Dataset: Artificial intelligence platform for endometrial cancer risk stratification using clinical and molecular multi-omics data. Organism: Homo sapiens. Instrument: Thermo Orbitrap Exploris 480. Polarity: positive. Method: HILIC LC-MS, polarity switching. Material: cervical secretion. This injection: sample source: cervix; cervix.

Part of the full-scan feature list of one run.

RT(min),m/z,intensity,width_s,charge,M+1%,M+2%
6.83,293.963,1.0e6,7,-,-,-
6.85,610.852,2.4e6,17,-,-,-
6.85,668.894,2.3e6,14,-,-,-
6.85,740.777,1.8e6,15,-,-,-
6.85,634.813,1.7e6,15,-,-,-
6.86,520.919,3.0e6,17,-,-,-
6.86,496.958,2.2e6,15,-,-,-
6.86,822.739,2.1e6,15,-,-,-
6.86,620.971,1.9e6,10,-,-,-
6.86,625.788,1.9e6,11,-,-,-
6.86,602.922,1.8e6,14,-,-,-
6.86,976.669,1.7e6,13,-,-,-
6.86,650.844,1.7e6,16,-,-,-
6.86,732.847,1.3e6,9,-,-,-
6.86,716.816,1.3e6,14,-,-,-
6.86,708.886,1.3e6,9,-,-,-
6.86,731.754,1.1e6,8,-,-,-
6.86,774.857,1.0e6,8,-,-,-
6.88,538.968,2.8e6,13,-,-,-
6.88,954.684,2.8e6,14,-,-,-
6.88,544.880,2.7e6,17,-,-,-
6.88,258.110,2.6e6,8,-,-,-
6.88,456.965,2.5e6,14,-,-,-
6.88,414.955,2.1e6,15,-,-,-
6.88,104.107,2.1e6,10,-,-,-
6.88,605.792,2.0e6,15,-,-,-
6.88,351.001,1.7e6,13,-,-,-
6.88,578.961,1.1e6,9,-,-,-
6.89,870.703,2.9e6,17,-,-,-
6.89,817.719,1.5e6,7,-,-,-
6.89,572.807,1.1e6,8,-,-,-
6.89,296.066,1.0e6,5,-,-,-
6.90,711.756,1.5e6,12,-,-,-
6.91,698.766,2.9e6,17,-,-,-
6.91,592.802,2.7e6,17,-,-,-
6.91,568.841,1.9e6,17,-,-,-
6.91,129.957,8.8e5,3,-,-,-
6.92,528.849,3.1e6,18,-,-,-
6.92,678.770,1.7e6,14,-,-,-
6.92,674.805,1.5e6,14,-,-,-
7.01,368.919,1.4e6,5,-,-,-
7.01,474.883,9.4e5,5,-,-,-
7.02,286.916,2.0e6,6,-,-,-
7.02,416.841,1.3e6,5,-,-,-
7.02,434.891,1.2e6,5,-,-,-
7.02,410.929,1.1e6,5,-,-,-
7.02,458.852,1.1e6,5,-,-,-
7.02,166.916,1.0e6,3,-,-,-
7.02,800.703,7.7e5,3,-,-,-
7.02,694.741,6.9e5,5,-,-,-
7.02,482.813,6.4e5,4,-,-,-
7.03,204.913,2.5e6,5,-,-,-
7.03,392.880,1.2e6,5,-,-,-
7.03,270.885,9.0e5,3,-,-,-
7.03,588.777,7.0e5,5,-,-,-
7.03,522.806,6.8e5,5,-,-,-
7.04,284.870,2.4e6,4,-,-,-
7.04,262.888,1.6e6,4,-,-,-
7.04,388.854,1.2e6,4,-,-,-
7.04,376.849,8.9e5,5,-,-,-
7.04,498.844,8.5e5,5,-,-,-
7.04,310.877,8.4e5,3,-,-,-
7.05,470.857,8.4e5,3,-,-,-
7.05,180.894,6.5e5,3,-,-,-
7.10,552.810,9.8e5,15,-,-,-
7.10,592.802,8.5e5,13,-,-,-
7.10,528.849,7.5e5,15,-,-,-
7.10,279.056,7.5e5,6,-,-,-
7.10,102.091,7.3e5,27,-,-,-
7.10,323.020,4.6e5,4,-,-,-
7.10,301.038,4.4e5,5,-,-,-
7.11,257.074,1.1e6,8,-,-,-
7.11,610.852,5.9e5,12,-,-,-
7.13,764.738,9.5e5,12,-,-,-
7.13,568.841,6.6e5,11,-,-,-
7.13,634.813,4.8e5,7,-,-,-
7.14,698.767,7.7e5,15,-,-,-
7.15,120.102,2.4e6,67,-,-,-
7.15,254.107,1.3e6,78,-,-,-
7.15,586.891,6.3e5,12,-,-,-
7.15,520.919,5.4e5,7,-,-,-
7.22,95.060,7.4e5,22,-,-,-
7.23,112.087,1.5e6,26,-,-,-
7.24,173.078,4.3e5,14,-,-,-
7.25,253.611,6.1e5,35,-,-,-
7.33,881.273,5.5e5,5,-,-,-
7.35,129.066,1.3e6,93,-,-,-
7.35,212.043,7.9e5,7,-,-,-
7.36,381.026,1.1e6,5,-,-,-
7.36,375.008,4.3e5,3,-,-,-
7.36,443.000,3.9e5,3,-,-,-
7.37,337.062,2.5e6,5,-,-,-
7.37,359.044,1.4e6,5,-,-,-
7.37,156.077,1.4e6,33,-,-,-
7.37,353.026,9.0e5,5,-,-,-
7.37,403.007,8.0e5,5,-,-,-
7.37,160.060,6.2e5,7,-,-,-
7.37,110.071,6.1e5,54,-,-,-
7.39,331.044,1.9e6,6,-,-,-
7.39,664.116,8.5e5,5,-,-,-
7.39,123.055,6.8e5,11,-,-,-
7.39,229.118,4.4e5,5,-,-,-
7.40,346.009,3.2e5,3,-,-,-
7.42,276.167,4.6e5,7,-,-,-
7.45,687.195,8.4e5,10,-,-,-
7.47,304.300,2.2e6,3,-,-,-
7.49,104.107,2.7e6,3,-,-,-
7.49,132.077,2.5e6,4,-,-,-
7.49,162.112,1.7e6,3,-,-,-
7.49,114.066,1.6e6,7,-,-,-
7.51,317.193,3.6e5,7,-,-,-
7.52,71.060,9.3e5,83,-,-,-
7.52,173.078,3.0e5,4,-,-,-
7.53,285.229,5.1e5,17,-,-,-
7.54,127.098,8.6e5,96,-,-,-
7.55,489.114,3.5e5,4,-,-,-
7.56,431.223,5.4e5,5,-,-,-
7.56,530.304,4.7e5,5,-,-,-
7.56,310.176,4.0e5,5,-,-,-
7.58,225.207,5.3e5,182,-,-,-
7.58,130.086,2.7e5,6,-,-,-
7.60,462.878,2.6e5,7,-,-,-
7.63,131.081,6.6e5,102,-,-,-
7.63,217.105,3.0e5,28,-,-,-
7.64,191.103,2.9e5,5,-,-,-
7.65,940.449,4.4e5,4,-,-,-
7.65,304.162,4.2e5,10,-,-,-
7.65,243.118,3.6e5,19,-,-,-
7.72,344.059,5.3e5,5,-,-,-
7.74,85.076,5.6e5,161,-,-,-
7.74,174.087,4.0e5,87,-,-,-
7.78,254.609,2.5e5,16,-,-,-
7.81,218.150,3.5e5,9,-,-,-
7.82,359.124,4.6e5,23,-,-,-
7.82,522.202,3.1e5,7,-,-,-
7.82,98.071,2.6e5,14,-,-,-
7.82,549.140,2.6e5,6,-,-,-
7.83,543.132,1.1e6,8,-,-,-
7.83,232.140,4.7e5,18,-,-,-
7.83,85.028,4.0e5,11,-,-,-
7.84,429.098,5.6e5,9,-,-,-
7.87,276.155,3.9e5,8,-,-,-
7.88,255.218,5.3e5,29,-,-,-
7.94,569.265,3.6e5,5,-,-,-
7.95,132.077,2.2e6,3,-,-,-
7.95,283.175,2.4e5,15,-,-,-
7.96,100.076,4.1e5,153,-,-,-
7.97,547.283,9.5e5,7,1,25,-
7.97,812.887,3.6e5,4,2,126,-
7.98,801.898,4.4e5,4,2,74,-
7.98,113.071,2.4e5,25,-,-,-
8.01,112.051,3.0e5,69,-,-,-
8.01,170.092,2.9e5,22,-,-,-
8.02,104.107,3.1e6,3,-,-,-
8.02,162.112,1.7e6,3,-,-,-
8.07,284.171,2.7e5,9,-,-,-
8.08,182.078,2.7e5,11,-,-,-
8.10,761.473,2.8e5,5,-,-,-
8.10,207.972,2.7e5,20,-,-,-
8.13,272.172,4.0e5,15,-,-,-
8.14,254.609,2.8e5,9,-,-,-
8.14,89.060,2.4e5,27,-,-,-
8.15,142.026,2.6e5,26,-,-,-
8.16,186.912,3.4e5,48,-,-,-
8.17,247.094,6.4e5,66,-,-,-
8.18,132.077,1.2e6,4,-,-,-
8.18,162.112,1.2e6,6,-,-,-
8.18,70.065,5.9e5,166,-,-,-
8.18,130.050,2.4e5,23,-,-,-
8.19,268.104,3.1e5,13,-,-,-
8.22,207.098,2.9e5,11,-,-,-
8.23,613.159,3.2e5,4,-,-,-
8.25,409.230,3.2e5,5,-,-,-
8.27,104.107,2.1e6,7,-,-,-
8.27,170.092,2.5e5,45,-,-,-
8.28,174.135,5.0e5,20,-,-,-
8.28,317.056,3.5e5,83,-,-,-
8.30,682.312,9.8e5,5,3,89,-
8.30,146.982,2.5e5,25,-,-,-
8.36,129.102,2.6e5,46,-,-,-
8.41,128.071,9.3e5,89,-,-,-
8.41,262.051,8.8e5,24,-,-,-
8.42,157.170,5.3e5,30,-,-,-
8.45,206.055,2.0e6,23,-,-,-
8.45,315.080,1.7e6,51,-,-,-
8.45,142.948,2.9e5,83,-,-,-
8.46,222.029,5.8e5,13,-,-,-
8.46,86.096,5.4e5,30,-,-,-
8.46,160.060,2.7e5,51,-,-,-
8.47,235.093,2.4e6,107,1,12,-
8.47,188.176,1.3e6,145,-,-,-
8.47,705.185,6.5e5,5,-,-,-
8.48,287.244,9.3e5,148,-,-,-
8.48,316.083,2.9e5,32,-,-,-
8.48,85.028,2.8e5,8,-,-,-
8.48,430.161,2.4e5,49,-,-,-
8.50,164.930,6.5e5,94,-,-,-
8.52,99.092,4.8e5,150,-,-,-
8.54,191.103,3.7e5,84,-,-,-
8.66,198.135,2.4e5,13,-,-,-
8.75,375.224,4.4e5,6,-,-,-
8.76,851.262,5.8e5,5,1,35,-
8.76,921.479,5.4e5,3,3,167,-
8.76,1005.523,4.9e5,2,-,-,-
8.76,921.646,4.9e5,4,-,-,-
8.76,1005.617,4.7e5,3,-,-,-
8.76,921.564,4.6e5,3,3,109,-
8.76,1005.159,4.4e5,3,-,-,-
8.76,1005.252,3.7e5,5,-,-,-
8.78,921.731,6.1e5,3,-,-,-
8.78,1005.340,5.9e5,3,-,-,-
8.78,1103.872,4.6e5,2,-,-,-
8.78,1105.871,4.5e5,3,-,-,-
8.78,1001.432,4.5e5,3,-,-,-
8.78,1005.433,4.2e5,4,-,-,-
8.78,918.231,3.9e5,4,-,-,-
8.78,1105.775,3.4e5,4,2,68,-
8.78,918.062,3.2e5,4,-,-,-
8.78,1103.771,2.7e5,3,-,-,-
8.79,1003.340,2.9e5,3,-,-,-
8.80,389.973,4.8e5,23,-,-,-
8.80,918.146,3.5e5,4,-,-,-
8.80,1103.972,2.6e5,3,-,-,-
8.81,324.001,4.3e5,19,-,-,-
8.82,346.009,2.9e6,19,-,-,-
8.82,199.069,1.1e6,40,-,-,-
8.82,351.178,5.4e5,34,1,21,-
8.82,328.212,4.0e5,32,-,-,-
8.83,302.020,1.3e6,19,1,12,-
8.83,159.076,3.1e5,89,-,-,-
8.84,367.991,4.6e5,21,-,-,-
8.86,578.294,6.7e5,39,3,76,-
8.87,203.150,1.9e6,18,-,-,-
8.87,242.642,6.2e5,6,2,25,-
8.88,281.048,6.3e5,36,-,-,-
8.88,484.277,2.8e5,6,-,-,-
8.89,347.013,3.7e5,19,-,-,-
8.91,132.077,5.5e5,7,-,-,-
8.92,294.664,4.3e5,5,2,33,-
8.96,133.097,3.1e5,59,-,-,-
9.03,221.051,2.6e5,76,-,-,-
9.09,116.071,1.4e6,21,-,-,-
9.11,176.116,2.9e5,23,-,-,-
9.14,158.092,6.8e5,29,-,-,-
9.16,95.060,4.3e5,69,-,-,-
9.18,83.060,2.5e6,69,1,6,-
9.18,90.091,1.6e6,22,-,-,-
9.18,97.076,1.4e6,56,-,-,-
9.18,111.092,5.7e5,37,-,-,-
9.18,109.076,4.3e5,61,-,-,-
9.18,74.060,4.1e5,68,-,-,-
9.18,123.092,3.2e5,22,-,-,-
9.19,139.087,3.6e5,57,-,-,-
9.19,80.050,2.6e5,76,-,-,-
9.22,304.300,3.7e5,5,-,-,-
9.23,84.044,3.9e5,95,-,-,-
9.23,115.087,2.9e5,67,-,-,-
9.24,113.071,4.8e5,75,-,-,-
9.24,141.102,4.3e5,12,-,-,-
9.25,98.060,2.6e5,72,-,-,-
9.26,130.086,1.5e6,40,-,-,-
9.26,84.081,1.3e6,43,-,-,-
9.26,147.113,1.2e6,29,1,9,-
9.28,104.071,8.0e5,72,-,-,-
9.28,127.087,3.5e5,37,-,-,-
9.28,578.963,3.2e5,29,-,-,-
9.28,101.071,3.1e5,88,-,-,-
9.28,113.107,2.7e5,13,-,-,-
9.30,110.060,4.0e5,61,-,-,-
9.31,132.077,5.9e5,6,-,-,-
9.31,162.112,5.6e5,21,-,-,-
9.32,90.055,2.5e5,73,-,-,-
9.33,260.197,6.0e5,9,-,-,-
9.33,88.076,2.8e5,100,-,-,-
9.33,268.104,2.6e5,50,-,-,-
9.34,189.135,8.2e5,63,-,-,-
9.35,189.160,1.0e6,23,1,11,-
9.40,304.300,4.0e5,5,-,-,-
9.42,102.055,1.9e6,95,-,-,-
9.43,161.128,4.4e5,20,-,-,-
9.45,843.247,2.8e5,7,-,-,-
9.45,175.087,2.4e5,74,-,-,-
9.56,246.181,1.4e6,14,1,13,-
9.56,244.014,5.8e5,58,-,-,-
9.59,119.081,9.7e5,82,-,-,-
9.59,288.004,6.3e5,59,-,-,-
9.59,357.221,2.8e5,13,2,46,-
9.60,175.144,9.5e5,19,1,8,-
9.61,127.050,3.2e5,146,-,-,-
9.62,119.090,3.2e5,139,-,-,-
9.65,280.191,2.7e5,50,-,-,-
9.70,72.081,1.5e6,64,-,-,-
9.70,357.250,3.9e5,15,1,22,-
9.71,375.098,2.6e5,94,-,-,-
9.71,170.118,2.4e5,65,-,-,-
9.73,310.201,5.6e5,94,-,-,-
9.78,106.086,4.2e5,113,-,-,-
9.78,152.071,3.3e5,109,-,-,-
9.79,195.123,6.5e5,90,-,-,-
9.79,89.060,4.6e5,73,-,-,-
9.79,126.055,4.2e5,64,-,-,-
9.79,96.044,4.1e5,71,-,-,-
9.79,151.096,3.8e5,73,-,-,-
9.79,257.100,3.3e5,52,-,-,-
9.79,155.081,2.9e5,66,-,-,-
9.79,137.071,2.5e5,66,-,-,-
9.79,254.139,2.5e5,31,-,-,-
9.79,143.081,2.5e5,60,-,-,-
9.79,133.086,2.5e5,67,-,-,-
9.80,217.105,2.9e5,52,-,-,-
9.84,122.081,5.3e5,63,-,-,-
9.85,306.243,3.3e5,52,-,-,-
9.86,310.235,1.1e6,49,1,20,-
9.86,236.201,2.5e5,48,-,-,-
9.88,111.055,6.8e5,91,-,-,-
9.88,72.044,3.6e5,71,-,-,-
9.89,125.071,8.9e5,67,-,-,-
9.89,86.060,4.1e5,88,-,-,-
9.89,165.102,2.4e5,69,-,-,-
9.93,170.137,3.6e5,33,-,-,-
9.94,208.170,3.1e6,69,1,14,-
9.94,237.196,6.3e5,60,-,-,-
9.94,125.107,3.4e5,64,-,-,-
9.94,181.170,3.2e5,43,-,-,-
9.96,169.134,2.9e6,58,-,-,-
9.97,616.176,2.1e6,16,1,42,-
9.97,179.118,2.9e5,68,-,-,-
10.03,120.081,4.1e5,47,-,-,-
10.04,304.300,1.0e6,3,-,-,-
10.05,252.171,6.3e5,64,-,-,-
10.14,253.109,3.4e5,28,-,-,-
10.16,74.096,2.1e6,12,-,-,-
10.24,128.953,4.5e5,53,-,-,-
10.28,74.096,2.6e6,8,-,-,-
10.81,160.901,6.8e5,23,-,-,-
10.81,144.927,6.8e5,14,-,-,-
10.81,128.954,4.9e5,10,-,-,-
10.81,104.992,3.1e5,15,-,-,-
10.86,346.009,4.4e5,29,-,-,-
10.86,176.875,2.4e5,45,-,-,-
10.90,102.128,2.6e6,10,-,-,-
10.93,84.081,6.1e5,36,-,-,-
11.02,114.066,6.0e5,6,-,-,-
11.05,102.128,3.1e6,5,-,-,-
11.10,83.061,4.7e5,4,-,-,-
11.13,114.066,5.5e5,17,-,-,-
11.16,83.061,4.9e5,6,-,-,-
11.36,83.061,4.8e5,5,-,-,-
11.44,84.081,3.7e5,9,-,-,-
11.46,83.061,4.8e5,7,-,-,-
11.52,114.066,4.8e5,7,-,-,-
11.55,83.061,4.5e5,7,-,-,-
11.66,83.060,4.8e5,3,-,-,-
11.71,114.066,4.6e5,7,-,-,-
11.74,99.055,4.8e5,52,-,-,-
11.87,99.055,4.8e5,3,1,6,-
